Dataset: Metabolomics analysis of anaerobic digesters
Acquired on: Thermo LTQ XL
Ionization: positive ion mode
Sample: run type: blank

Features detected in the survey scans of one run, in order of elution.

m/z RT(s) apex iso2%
459.350 1347 8.7e3 -
80.993 1347 7.7e3 -
325.073 1348 1.5e4 -
503.334 1348 5.5e3 -
166.116 1349 8.3e3 -
356.352 1349 6.9e3 -
194.117 1349 6.8e3 -
67.029 1349 5.7e3 -
480.280 1349 5.1e3 -
112.895 1350 2.9e4 -
268.097 1350 2.3e4 -
288.116 1350 8.9e3 -
465.736 1350 6.7e3 -
463.303 1350 6.3e3 -
207.159 1350 5.9e3 -
81.988 1351 2.8e4 -
60.057 1351 1.0e4 -
95.060 1353 8.5e3 -
155.154 1353 6.3e3 -
138.938 1353 6.1e3 -
206.992 1353 5.1e3 -
455.347 1354 1.6e4 -
104.107 1354 7.9e3 -
634.452 1354 6.1e3 -
168.122 1354 6.0e3 -
95.024 1354 5.4e3 -
69.044 1355 6.1e3 -
146.099 1356 1.2e4 -
247.210 1356 1.0e4 -
526.431 1356 6.7e3 -
77.004 1356 5.2e3 -
277.104 1356 4.9e3 -
101.071 1357 1.1e5 -
64.015 1357 8.4e4 -
222.163 1358 1.5e4 -
281.189 1358 1.2e4 -
286.107 1359 1.3e4 -
164.140 1359 9.2e3 -
183.047 1359 5.6e3 -
165.109 1361 2.7e5 -
358.368 1362 9.0e3 -
251.185 1362 5.1e3 -
164.123 1362 7.1e3 -
415.324 1362 6.8e3 -
164.080 1363 1.4e4 -
164.140 1363 1.4e4 -
61.047 1363 8.5e3 -
207.159 1364 6.4e3 -
146.094 1365 2.0e4 -
288.117 1365 1.1e4 -
182.031 1365 8.1e3 -
286.122 1366 1.2e4 -
114.892 1366 1.1e4 -
146.980 1366 9.9e3 -
449.216 1367 9.1e3 -
109.076 1367 6.6e3 -
98.975 1367 6.5e3 -
59.054 1367 5.3e3 -
164.080 1368 1.4e4 -
263.178 1368 9.0e3 -
194.117 1368 7.3e3 -
164.097 1369 1.1e4 -
56.049 1369 8.7e3 -
114.091 1370 1.2e4 -
473.933 1370 6.0e3 -
465.735 1370 5.6e3 -
81.988 1371 1.8e4 -
164.106 1372 7.2e4 -
164.113 1372 6.8e4 -
325.072 1372 9.7e3 -
138.938 1372 8.6e3 -
260.222 1372 5.5e3 -
114.091 1374 1.8e4 -
166.116 1374 5.1e3 -
547.402 1376 8.8e3 -
251.185 1376 6.7e3 -
274.237 1376 6.4e3 -
207.159 1376 5.5e3 -
151.096 1377 8.0e3 -
164.107 1378 6.1e4 -
609.175 1378 8.8e3 -
268.099 1378 7.8e3 -
415.324 1378 7.8e3 -
104.107 1379 8.4e3 -
164.104 1380 2.7e4 -
286.119 1380 2.7e4 -
81.988 1380 2.3e4 -
286.106 1380 1.4e4 -
496.420 1380 7.7e3 -
69.044 1380 7.6e3 -
194.606 1380 5.7e3 -
193.143 1380 5.4e3 -
419.276 1380 5.0e3 -
166.114 1381 1.4e4 -
224.128 1381 9.8e3 -
164.093 1381 8.7e3 -
164.126 1381 7.0e3 -
634.452 1381 5.1e3 -
77.071 1383 9.4e3 -
165.109 1384 2.2e5 -
